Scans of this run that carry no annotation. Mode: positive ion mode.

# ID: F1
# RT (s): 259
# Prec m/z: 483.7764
(409.210, 25)
(395.268, 29)
(381.215, 25)
(360.195, 39)
(310.146, 21)
(296.202, 49)
(264.145, 25)
(263.143, 100)
(197.136, 52)
(169.141, 42)

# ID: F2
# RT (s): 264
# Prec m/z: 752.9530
(638.351, 4)
(409.245, 4)
(361.198, 22)
(360.195, 100)
(308.203, 5)
(264.147, 11)
(263.144, 72)
(211.150, 7)
(183.156, 4)
(126.064, 4)

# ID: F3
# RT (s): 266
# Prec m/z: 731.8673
(714.383, 5)
(409.211, 6)
(340.140, 9)
(326.177, 9)
(264.148, 12)
(263.144, 100)
(227.161, 5)
(226.162, 30)
(217.140, 17)
(169.140, 5)

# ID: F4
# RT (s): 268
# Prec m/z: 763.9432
(707.898, 10)
(707.395, 13)
(361.200, 24)
(360.195, 100)
(308.199, 7)
(264.149, 7)
(263.144, 61)
(211.151, 13)
(183.157, 9)
(126.064, 6)

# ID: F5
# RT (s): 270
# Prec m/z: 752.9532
(751.436, 4)
(638.352, 6)
(537.303, 3)
(361.199, 23)
(360.196, 100)
(308.202, 5)
(264.148, 11)
(263.145, 67)
(211.149, 5)
(126.064, 4)

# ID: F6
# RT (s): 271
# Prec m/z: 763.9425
(708.396, 5)
(707.898, 16)
(707.393, 18)
(361.198, 27)
(360.195, 100)
(308.200, 5)
(264.146, 11)
(263.144, 57)
(211.152, 13)
(183.158, 11)

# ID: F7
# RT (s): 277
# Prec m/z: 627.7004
(421.172, 36)
(310.215, 16)
(292.133, 100)
(275.109, 27)
(258.106, 18)
(231.176, 34)
(197.132, 24)
(181.103, 65)
(169.140, 33)
(136.084, 79)

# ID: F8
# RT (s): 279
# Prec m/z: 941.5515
(441.308, 43)
(422.174, 20)
(421.174, 75)
(292.134, 100)
(275.109, 18)
(231.176, 22)
(211.151, 16)
(181.102, 34)
(169.141, 17)
(136.084, 31)

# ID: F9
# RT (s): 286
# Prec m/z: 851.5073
(550.287, 24)
(441.308, 29)
(438.207, 23)
(437.205, 100)
(409.210, 60)
(338.139, 47)
(231.177, 37)
(211.151, 27)
(183.156, 18)
(169.141, 44)

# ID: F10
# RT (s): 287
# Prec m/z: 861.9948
(861.988, 100)
(550.286, 23)
(441.308, 26)
(438.209, 22)
(437.203, 70)
(409.210, 46)
(338.139, 51)
(231.177, 37)
(211.151, 27)
(169.141, 60)

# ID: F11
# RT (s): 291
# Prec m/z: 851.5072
(550.287, 28)
(441.309, 36)
(438.206, 27)
(437.204, 100)
(409.211, 59)
(338.139, 53)
(324.231, 22)
(231.177, 43)
(211.150, 32)
(169.141, 44)

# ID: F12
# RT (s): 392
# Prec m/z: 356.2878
(356.288, 4)
(312.289, 4)
(311.279, 30)
(310.277, 100)
(188.099, 3)
(143.097, 4)
(142.095, 37)
(124.086, 5)
(98.068, 5)
(96.089, 16)

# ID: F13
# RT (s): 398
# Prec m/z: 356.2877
(311.280, 23)
(310.278, 100)
(143.095, 4)
(142.093, 33)
(98.071, 4)
(96.088, 7)

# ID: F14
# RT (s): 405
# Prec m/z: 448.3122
(448.307, 11)
(403.306, 28)
(402.303, 100)
(262.113, 13)
(235.123, 7)
(234.119, 46)
(216.108, 11)
(188.114, 6)
(135.077, 6)
(107.058, 7)

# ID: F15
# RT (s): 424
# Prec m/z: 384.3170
(384.314, 9)
(339.311, 19)
(338.309, 100)
(223.078, 3)
(216.131, 3)
(198.118, 9)
(170.124, 25)
(152.115, 8)
(133.073, 12)
(124.121, 11)

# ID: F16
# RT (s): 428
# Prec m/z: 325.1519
(233.068, 26)
(223.081, 64)
(205.074, 65)
(195.087, 83)
(194.080, 17)
(179.092, 37)
(178.084, 45)
(177.077, 35)
(167.094, 100)
(165.076, 17)

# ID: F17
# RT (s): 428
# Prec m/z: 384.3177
(339.312, 21)
(338.310, 100)
(216.128, 6)
(198.119, 17)
(195.086, 3)
(171.127, 4)
(170.124, 32)
(152.115, 11)
(133.074, 14)
(124.122, 9)

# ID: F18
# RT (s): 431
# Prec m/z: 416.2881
(416.283, 15)
(371.285, 23)
(370.280, 100)
(248.099, 9)
(202.097, 37)
(184.087, 9)
(182.090, 17)
(154.094, 14)
(136.084, 9)
(108.089, 11)

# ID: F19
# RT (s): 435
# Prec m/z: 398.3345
(354.330, 5)
(353.327, 28)
(352.324, 100)
(212.136, 8)
(185.143, 5)
(184.140, 44)
(166.130, 7)
(156.076, 5)
(144.074, 5)
(138.136, 10)

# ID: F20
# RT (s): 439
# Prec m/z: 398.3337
(398.329, 12)
(353.328, 28)
(352.325, 100)
(230.144, 4)
(212.134, 5)
(184.140, 28)
(166.129, 5)
(138.136, 12)
(128.079, 4)
(98.068, 6)

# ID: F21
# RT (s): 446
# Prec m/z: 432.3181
(388.312, 4)
(387.311, 26)
(386.308, 100)
(264.127, 3)
(246.120, 8)
(219.126, 6)
(218.124, 57)
(200.114, 17)
(172.120, 13)
(120.089, 2)

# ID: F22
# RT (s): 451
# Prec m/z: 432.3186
(388.314, 3)
(387.311, 26)
(386.308, 100)
(264.128, 3)
(246.118, 10)
(219.127, 6)
(218.124, 47)
(200.114, 10)
(172.120, 13)
(98.069, 2)

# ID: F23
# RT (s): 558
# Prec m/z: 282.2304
(282.227, 100)
(224.157, 1)
(212.147, 2)
(211.142, 12)
(210.135, 10)
(169.097, 1)
(135.109, 6)
(134.105, 57)
(119.087, 1)
(106.073, 3)

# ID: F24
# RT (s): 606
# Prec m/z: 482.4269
(438.422, 8)
(437.421, 31)
(436.417, 100)
(230.145, 11)
(212.132, 13)
(184.139, 31)
(156.070, 5)
(138.136, 12)
(128.079, 5)

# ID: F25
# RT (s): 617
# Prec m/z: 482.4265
(482.420, 39)
(437.421, 32)
(436.416, 100)
(230.146, 7)
(212.136, 9)
(184.140, 30)
(156.072, 6)
(138.136, 11)
(128.079, 7)
(98.069, 5)

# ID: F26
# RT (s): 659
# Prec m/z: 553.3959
(551.375, 100)

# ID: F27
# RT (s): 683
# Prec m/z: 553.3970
(551.630, 2)
(550.624, 3)
(315.184, 5)
(314.187, 16)
(313.185, 100)
(312.178, 2)
(263.204, 5)

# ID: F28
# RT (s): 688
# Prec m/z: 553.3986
(551.623, 2)
(551.372, 2)
(550.629, 4)
(315.184, 4)
(314.187, 14)
(313.185, 100)
(312.178, 2)
(264.208, 1)
(263.205, 5)

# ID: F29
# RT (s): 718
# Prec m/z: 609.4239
(609.415, 100)
(441.226, 2)
(369.213, 4)

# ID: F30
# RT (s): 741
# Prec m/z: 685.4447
(685.439, 100)
(552.332, 1)
(497.279, 2)
(496.272, 2)
(495.265, 1)
(440.205, 1)

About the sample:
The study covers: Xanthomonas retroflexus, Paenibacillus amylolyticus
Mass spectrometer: microTOF LC
Preparation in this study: Agar plugs extracted with methanol, butanol and ethyl acetate, pooled, dried and redissolved in 20% methanol. Kinetex C18 column, water/acetonitrile with formic acid gradient, micrOTOF-Q II, positive ESI, data-dependent MS/MS.
Time: 48 h
Medium: 50% tryptic soy agar
Extract: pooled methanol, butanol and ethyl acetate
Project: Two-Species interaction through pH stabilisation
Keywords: Metabolomics, Bacteria
Accession: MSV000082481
